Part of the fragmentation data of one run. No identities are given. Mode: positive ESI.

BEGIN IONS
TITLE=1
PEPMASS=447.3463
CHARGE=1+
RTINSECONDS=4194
83.0202 15
85.0532 201
99.0317 169
141.0539 816
148.9294 59
167.0374 13
289.1025 999
307.2010 312
429.4536 28
431.2235 26
END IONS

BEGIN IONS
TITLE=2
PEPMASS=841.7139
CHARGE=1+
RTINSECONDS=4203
184.0083 999
585.7377 17
658.8182 15
781.7195 53
782.7774 121
783.8409 165
794.7612 20
823.0333 18
823.8625 343
824.8681 12
END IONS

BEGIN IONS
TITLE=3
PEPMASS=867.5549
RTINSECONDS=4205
125.0008 25
184.0735 999
185.0767 77
262.2540 62
264.2669 49
264.9877 38
400.2250 22
782.5714 36
809.5380 23
812.8876 21
END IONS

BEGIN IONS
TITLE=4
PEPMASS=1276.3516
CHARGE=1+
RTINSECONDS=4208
149.0450 926
221.0844 999
225.0431 947
239.0950 357
281.0510 974
285.0099 543
299.0618 917
341.0173 687
355.0698 775
359.0288 688
END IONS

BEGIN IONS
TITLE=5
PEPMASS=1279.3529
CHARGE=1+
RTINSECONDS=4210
281.1180 356
340.9980 284
355.1027 999
356.1071 777
357.1165 409
429.1675 811
430.1714 633
431.1545 472
503.1554 405
504.2296 339
END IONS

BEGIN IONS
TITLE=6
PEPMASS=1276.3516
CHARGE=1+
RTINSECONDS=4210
149.0450 814
221.0847 999
225.0431 897
239.0950 387
281.0513 922
285.0100 531
299.0619 834
341.0184 645
355.0703 872
359.0284 748
END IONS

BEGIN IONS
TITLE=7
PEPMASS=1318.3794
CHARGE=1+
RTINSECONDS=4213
601.7598 108
697.1531 106
714.6982 127
853.7384 186
1049.6322 167
1058.5844 213
1109.9603 115
1245.7086 159
1256.2257 105
1301.5309 999
END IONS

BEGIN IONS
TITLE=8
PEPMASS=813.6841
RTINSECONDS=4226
184.0361 999
184.8228 27
557.6608 80
559.6259 48
571.6470 51
585.7288 29
753.7898 85
754.7468 59
755.9523 27
795.8676 267
END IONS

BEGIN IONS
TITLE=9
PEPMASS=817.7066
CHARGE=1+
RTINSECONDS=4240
184.0095 999
185.0118 204
186.0155 67
799.1111 23
799.8212 257
800.8688 10
END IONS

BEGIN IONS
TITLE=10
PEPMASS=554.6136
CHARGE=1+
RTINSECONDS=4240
296.3319 302
297.3352 403
298.3385 47
300.3266 36
301.3297 45
535.6021 222
536.6058 56
554.6152 999
END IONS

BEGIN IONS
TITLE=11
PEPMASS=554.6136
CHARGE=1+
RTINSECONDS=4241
535.7830 999
536.7541 49
END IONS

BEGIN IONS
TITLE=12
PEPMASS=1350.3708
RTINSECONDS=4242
281.0954 121
325.0718 75
341.0084 353
355.0865 667
358.9918 123
369.1165 60
415.1479 108
429.1202 999
503.2111 305
1332.4846 72
END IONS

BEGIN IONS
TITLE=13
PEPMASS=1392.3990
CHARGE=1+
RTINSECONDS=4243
583.4360 319
594.4823 498
640.6602 272
712.1829 473
767.8919 323
807.5009 281
1287.2855 321
1308.0763 525
1336.2853 289
1375.4313 999
END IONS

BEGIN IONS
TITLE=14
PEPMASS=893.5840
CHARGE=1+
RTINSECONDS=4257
95.0851 16
109.1013 22
124.9994 21
184.0734 999
185.0771 91
304.0987 19
340.0080 17
656.6158 16
657.3409 14
882.7695 15
END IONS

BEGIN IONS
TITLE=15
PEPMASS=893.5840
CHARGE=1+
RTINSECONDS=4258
501.6866 339
610.6955 174
611.7191 198
636.7456 249
808.8281 521
833.9183 272
835.9009 265
858.8839 192
875.0438 301
876.0027 999
END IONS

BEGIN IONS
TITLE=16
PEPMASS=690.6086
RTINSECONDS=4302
109.1010 36
123.1154 37
153.0759 24
171.0128 28
184.0728 64
284.2962 94
312.3260 851
340.3575 999
368.3890 61
690.6107 45
END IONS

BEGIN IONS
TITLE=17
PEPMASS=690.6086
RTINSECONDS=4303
284.2624 34
312.3513 784
340.3946 999
369.4012 249
370.4014 542
371.3802 520
449.3999 35
655.9149 58
672.7004 341
673.7143 443
END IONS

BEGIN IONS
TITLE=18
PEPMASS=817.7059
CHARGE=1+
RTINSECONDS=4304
184.0063 999
184.9769 221
186.0534 67
580.8589 15
581.7759 75
799.7597 287
800.8524 13
END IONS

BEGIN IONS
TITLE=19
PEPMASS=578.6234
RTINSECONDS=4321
239.2661 136
254.3139 152
265.3114 165
282.2829 321
310.3489 171
548.6863 818
549.6516 511
560.5959 807
561.6153 999
END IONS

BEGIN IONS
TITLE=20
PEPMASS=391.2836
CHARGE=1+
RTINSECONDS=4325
71.0248 129
113.0506 284
148.9489 929
166.9502 206
261.0241 153
279.1146 999
373.2965 48
END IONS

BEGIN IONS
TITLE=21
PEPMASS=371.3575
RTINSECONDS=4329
136.1204 10
147.1174 13
148.1202 11
162.1364 12
195.0357 13
244.2140 11
245.2150 9
258.2310 12
352.3919 13
371.3581 999
END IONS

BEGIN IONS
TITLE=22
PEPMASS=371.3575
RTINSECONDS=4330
135.0767 369
136.0884 398
162.1829 397
244.2214 659
245.2076 587
259.2337 999
260.2818 482
314.2010 368
353.3779 587
355.0208 639
END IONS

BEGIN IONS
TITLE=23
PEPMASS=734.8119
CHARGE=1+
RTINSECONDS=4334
155.0141 16
167.0050 20
169.1814 18
183.2041 18
184.0109 125
197.1579 18
239.2992 16
715.7458 27
716.6805 111
717.7877 999
END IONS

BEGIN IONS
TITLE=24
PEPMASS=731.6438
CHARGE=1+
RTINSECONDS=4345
184.0458 211
184.9978 47
392.4789 62
393.4823 65
548.8459 48
590.5645 49
673.6385 92
695.9066 118
713.8219 999
714.7357 171
END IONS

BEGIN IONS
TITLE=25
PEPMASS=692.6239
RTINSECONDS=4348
356.4309 71
369.4470 97
370.3788 189
371.3570 113
562.8466 25
632.6463 34
634.4918 39
646.9597 25
674.6907 242
675.7961 999
END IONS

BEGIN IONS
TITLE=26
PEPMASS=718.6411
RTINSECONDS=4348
123.1169 10
184.0735 272
340.3575 999
370.3539 11
577.5168 55
END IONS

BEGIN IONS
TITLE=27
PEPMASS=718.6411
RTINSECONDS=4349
183.9693 35
340.3418 809
351.2366 45
369.3654 450
370.3446 999
371.3811 569
577.5873 115
699.9191 26
700.8860 73
701.7568 233
END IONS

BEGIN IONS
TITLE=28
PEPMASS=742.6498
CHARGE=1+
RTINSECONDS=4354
96.9423 369
184.0731 999
245.8932 416
339.0326 300
611.6854 992
700.9094 355
END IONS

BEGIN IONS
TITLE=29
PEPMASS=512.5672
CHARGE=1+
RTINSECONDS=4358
356.4406 208
358.4335 999
359.2648 11
494.3387 27
495.4477 124
END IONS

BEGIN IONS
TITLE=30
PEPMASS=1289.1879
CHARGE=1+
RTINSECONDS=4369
543.3610 279
678.9148 373
680.4819 655
725.6146 317
907.5174 799
1089.9739 531
1228.5299 253
1270.7546 429
1271.4799 999
1280.1350 492
END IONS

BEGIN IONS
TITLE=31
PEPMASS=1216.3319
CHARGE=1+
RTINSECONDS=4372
296.3312 120
300.3262 14
352.3938 124
356.3886 12
590.6594 93
608.6704 999
END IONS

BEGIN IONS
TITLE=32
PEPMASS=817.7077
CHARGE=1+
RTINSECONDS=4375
183.9777 999
184.9706 231
185.9910 82
759.9571 13
799.1276 25
799.8687 280
800.7996 18
END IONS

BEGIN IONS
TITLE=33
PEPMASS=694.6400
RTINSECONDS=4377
234.2256 21
282.3239 27
327.1924 57
356.4233 51
369.3494 545
370.3427 999
371.3759 647
676.1544 30
676.8047 131
677.7179 285
END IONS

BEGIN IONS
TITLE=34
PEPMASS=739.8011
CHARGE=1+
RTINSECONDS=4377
132.1385 112
296.3315 14
352.3941 13
590.6604 16
608.6707 999
609.6741 104
END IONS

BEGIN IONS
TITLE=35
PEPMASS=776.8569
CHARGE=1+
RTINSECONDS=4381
169.1125 29
181.0714 21
183.9827 36
195.1302 23
211.1987 23
370.3771 58
392.3370 62
758.0606 37
759.0707 235
759.8907 999
END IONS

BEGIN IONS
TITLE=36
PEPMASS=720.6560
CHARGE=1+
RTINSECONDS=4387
184.0753 116
353.3921 50
369.4438 436
370.4528 999
371.4292 537
579.7767 32
590.8275 45
608.8587 53
702.8272 120
703.9001 347
END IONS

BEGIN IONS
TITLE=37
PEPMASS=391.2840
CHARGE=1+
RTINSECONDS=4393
71.0727 116
113.0737 302
148.9955 999
167.0013 222
261.0600 143
279.1711 962
331.3272 12
373.4569 55
END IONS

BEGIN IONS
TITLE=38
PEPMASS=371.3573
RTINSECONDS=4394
109.1010 9
135.1171 8
136.1199 10
147.1180 7
148.1202 8
188.1512 7
216.1828 12
245.2167 11
352.3918 7
371.3584 999
END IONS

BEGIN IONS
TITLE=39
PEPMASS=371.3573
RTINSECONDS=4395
162.0850 526
234.2975 462
235.2169 691
244.2431 867
245.2136 734
259.1995 999
261.2680 479
275.2310 456
289.2636 665
355.0941 486
END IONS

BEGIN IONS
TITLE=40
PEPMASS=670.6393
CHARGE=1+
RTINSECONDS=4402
166.1646 129
369.4255 440
370.4287 999
371.3854 665
552.8062 181
553.7414 531
612.5967 152
634.9230 298
652.5835 864
653.5869 455
END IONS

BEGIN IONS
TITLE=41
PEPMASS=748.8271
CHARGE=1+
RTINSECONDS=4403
184.0120 999
185.0656 21
300.3477 20
364.3049 74
381.3078 83
385.3337 35
607.6934 54
713.8713 20
730.9421 143
731.8931 251
END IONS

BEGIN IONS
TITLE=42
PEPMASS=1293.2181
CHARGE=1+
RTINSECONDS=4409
666.5893 205
680.6920 151
694.9327 132
955.8682 176
1204.2639 171
1233.4734 188
1235.3640 139
1237.9423 153
1274.3835 224
1275.4797 999
END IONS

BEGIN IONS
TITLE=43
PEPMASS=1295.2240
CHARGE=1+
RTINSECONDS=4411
659.6209 228
666.8124 228
668.8339 155
790.6454 189
1042.8773 591
1061.5764 217
1082.0281 198
1260.6857 227
1276.5552 195
1277.3900 999
END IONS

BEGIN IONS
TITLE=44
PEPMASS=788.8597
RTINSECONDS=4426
184.0409 999
185.0496 48
552.7906 24
714.8022 13
731.1283 17
752.9846 29
753.9644 65
760.1719 13
770.9076 187
772.0068 355
END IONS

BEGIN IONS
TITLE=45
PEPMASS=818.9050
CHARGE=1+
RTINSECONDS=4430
184.0287 90
506.6568 82
534.7776 55
562.7344 182
590.8840 43
800.9672 542
801.9616 999
END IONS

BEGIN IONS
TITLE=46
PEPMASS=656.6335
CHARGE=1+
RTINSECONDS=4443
383.4585 506
411.4014 466
439.5198 723
525.7603 513
551.6340 340
598.6510 182
599.3708 163
628.5614 177
638.7041 567
639.6373 999
END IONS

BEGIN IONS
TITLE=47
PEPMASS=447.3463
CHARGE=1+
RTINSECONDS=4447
85.0897 233
99.0846 186
141.0773 787
148.9525 76
167.0372 18
287.7598 33
289.1688 999
307.2123 363
429.4566 53
431.0128 48
END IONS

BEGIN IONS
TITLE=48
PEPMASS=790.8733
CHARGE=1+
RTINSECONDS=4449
98.9835 18
124.9998 63
184.0736 999
185.0773 110
186.0780 35
534.6002 91
592.6744 16
772.8611 29
790.8753 217
END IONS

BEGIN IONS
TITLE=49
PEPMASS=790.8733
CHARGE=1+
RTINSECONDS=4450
184.0791 609
185.0337 111
409.4943 57
519.7448 81
592.8616 271
605.7574 254
649.8057 168
747.5714 68
772.9210 450
773.9722 999
END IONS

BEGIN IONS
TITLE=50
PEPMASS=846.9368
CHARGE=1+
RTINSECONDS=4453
534.5981 51
535.6010 18
562.6298 7
576.6448 6
590.6603 93
591.6641 39
594.6558 7
828.9279 45
829.9308 27
846.9366 999
END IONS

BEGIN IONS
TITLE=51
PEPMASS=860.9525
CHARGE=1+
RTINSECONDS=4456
183.2043 31
197.0699 22
211.1911 31
225.1734 25
267.3264 21
370.4563 34
719.9183 31
842.4368 81
843.4485 451
844.0842 999
END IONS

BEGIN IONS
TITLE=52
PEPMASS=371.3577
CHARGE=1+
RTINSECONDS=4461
135.1171 13
136.1205 16
148.1206 18
162.1357 17
216.1832 13
244.2143 14
261.2492 12
275.2664 11
353.3985 11
371.3584 999
END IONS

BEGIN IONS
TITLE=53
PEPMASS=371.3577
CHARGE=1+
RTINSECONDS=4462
162.1173 593
234.2384 625
244.2437 999
245.2419 707
258.2739 554
259.2518 790
260.3106 606
261.2704 562
288.3342 611
289.3272 611
END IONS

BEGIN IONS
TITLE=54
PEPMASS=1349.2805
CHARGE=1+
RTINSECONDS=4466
722.8283 192
728.8015 140
964.1011 168
1249.5203 152
1269.4795 210
1290.4724 422
1292.7172 200
1322.6095 209
1331.8053 344
1332.7439 999
END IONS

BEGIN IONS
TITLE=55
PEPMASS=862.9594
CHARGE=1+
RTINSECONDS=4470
153.0827 82
177.0502 79
181.0658 77
184.0735 582
347.7895 91
454.0626 80
484.5468 78
495.2370 283
814.6121 89
862.9665 999
END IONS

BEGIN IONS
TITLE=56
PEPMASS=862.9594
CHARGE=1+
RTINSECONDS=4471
495.3132 118
563.6001 81
591.6331 67
802.9299 56
804.7656 153
828.0071 41
843.4529 32
844.2388 78
845.0897 350
845.9935 999
END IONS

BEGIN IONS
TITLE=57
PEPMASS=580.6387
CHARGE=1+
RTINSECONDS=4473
268.2932 70
300.3735 75
324.4048 208
562.7441 999
563.7494 644
END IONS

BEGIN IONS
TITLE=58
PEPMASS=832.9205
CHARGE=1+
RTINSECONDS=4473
184.0735 999
185.0778 76
207.0387 45
304.3598 50
397.3402 52
463.3531 104
464.3558 89
533.2618 44
614.3220 51
832.9288 419
END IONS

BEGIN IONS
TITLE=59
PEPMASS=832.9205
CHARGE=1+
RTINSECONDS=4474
184.0770 151
354.9356 81
463.5074 244
464.4709 345
535.6653 92
649.7169 81
771.7263 80
773.6189 192
815.0766 999
816.0126 915
END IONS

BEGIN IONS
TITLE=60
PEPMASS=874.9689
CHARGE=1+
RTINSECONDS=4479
562.7372 106
563.7488 37
575.6979 117
590.8984 83
591.8328 50
618.9116 84
619.9079 53
815.6617 66
857.0084 491
858.0327 999
END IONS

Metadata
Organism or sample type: Homo sapiens
Mass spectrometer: LTQ Orbitrap Velos
Study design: Primary human lung fibroblasts were infected with recombinant MERS coronavirus (icMERS-CoV) or mock-infected, and cells were collected over a 0 to 48 h time course for lipidomics. The design compares infected with time-matched mock cells, with five replicates per condition.
Treatment: icMERS-CoV infection
Time: 12 h
Method: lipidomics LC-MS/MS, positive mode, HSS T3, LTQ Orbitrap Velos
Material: primary lung fibroblasts
Project: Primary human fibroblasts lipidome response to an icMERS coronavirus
